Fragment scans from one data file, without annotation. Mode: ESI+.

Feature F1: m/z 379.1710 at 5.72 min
279.1021 = 6
280.1078 = 6
281.1161 = 5
294.0890 = 7
303.1019 = 6
309.1127 = 23
310.1175 = 6
317.1167 = 5
321.1129 = 5
322.1190 = 8
323.0920 = 14
324.0980 = 7
325.1068 = 7
333.1121 = 10
337.1080 = 58
338.1122 = 15
345.1129 = 13
346.1209 = 100
347.1245 = 26
349.1082 = 41
350.1122 = 11
351.1222 = 10

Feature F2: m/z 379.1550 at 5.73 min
379.1564 = 100
379.3256 = 1

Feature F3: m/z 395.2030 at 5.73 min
351.1632 = 100
352.1654 = 48
353.1775 = 34
393.1729 = 53

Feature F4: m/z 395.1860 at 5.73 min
309.1166 = 9
310.1204 = 3
318.1289 = 9
319.1348 = 2
325.1838 = 2
333.1524 = 10
334.1548 = 3
337.1481 = 10
338.1531 = 4
351.1635 = 43
352.1691 = 20
353.1440 = 4
353.1775 = 15
354.1803 = 3
360.1415 = 3
362.1547 = 3
363.1591 = 2
365.1420 = 3
375.1633 = 5
377.1796 = 6
393.1748 = 17
395.1904 = 100

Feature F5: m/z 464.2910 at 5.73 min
148.1130 = 38
149.1184 = 12
161.1201 = 16
162.1288 = 40
163.1360 = 100
164.1420 = 24
176.1461 = 14
189.1525 = 74
190.1590 = 47
191.1195 = 49
191.1555 = 27
191.1689 = 30
205.1715 = 37
206.1793 = 38
233.1669 = 28
234.1739 = 27
389.2616 = 51
390.2657 = 14
401.2609 = 16
403.2768 = 21
404.2820 = 19
432.2681 = 28

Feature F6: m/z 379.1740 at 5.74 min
102.0148 = 100
111.0226 = 90
120.0254 = 97

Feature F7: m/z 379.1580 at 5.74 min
337.1050 = 1
346.1188 = 2
361.1412 = 1
379.1527 = 100

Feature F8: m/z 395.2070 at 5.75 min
309.1130 = 23
310.1165 = 5
318.1261 = 25
319.1303 = 7
322.1212 = 2
323.1283 = 2
333.1496 = 23
334.1531 = 7
337.1443 = 6
338.1503 = 3
351.1603 = 100
352.1636 = 33
353.1393 = 7
353.1710 = 13
354.1773 = 2
362.1519 = 11
363.1564 = 4
365.1388 = 4
366.1447 = 3
377.1755 = 14
378.1786 = 4
393.1702 = 7

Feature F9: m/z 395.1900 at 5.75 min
281.1196 = 9
295.0995 = 9
303.1036 = 5
309.1154 = 88
310.1181 = 20
311.1231 = 5
317.1201 = 10
318.1280 = 100
319.1316 = 27
320.1368 = 5
321.1150 = 13
322.1212 = 8
323.1296 = 7
333.1512 = 27
334.1554 = 7
337.1458 = 15
338.1504 = 5
351.1623 = 48
352.1656 = 14
362.1539 = 8
365.1412 = 9
395.1881 = 15

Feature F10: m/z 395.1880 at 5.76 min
309.1161 = 12
310.1193 = 2
318.1287 = 13
319.1316 = 3
322.1225 = 1
323.1305 = 1
333.1523 = 12
334.1559 = 3
337.1464 = 1
351.1633 = 51
352.1665 = 15
353.1424 = 3
353.1721 = 2
354.1451 = 1
362.1551 = 6
363.1592 = 2
365.1418 = 2
366.1478 = 1
377.1791 = 7
378.1819 = 2
393.1734 = 1
395.1900 = 100

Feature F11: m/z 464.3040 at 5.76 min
148.1136 = 33
149.1186 = 14
161.1210 = 17
162.1296 = 42
163.1364 = 100
164.1416 = 22
176.1447 = 19
189.1536 = 80
190.1605 = 44
191.1199 = 43
191.1568 = 32
191.1700 = 34
205.1726 = 37
206.1794 = 45
219.1529 = 19
233.1669 = 26
234.1747 = 30
389.2623 = 43
401.2641 = 19
403.2767 = 20
404.2835 = 19
432.2680 = 26

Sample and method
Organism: Fungi
Acquired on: Xevo G2-S QTof
Method: Xevo G2-S QTof
Setting: Brazilian Amazon
Title: Metabolomic data of Fungus from Brazilian amazon
Keywords: Fungi, Amazon, Brazil
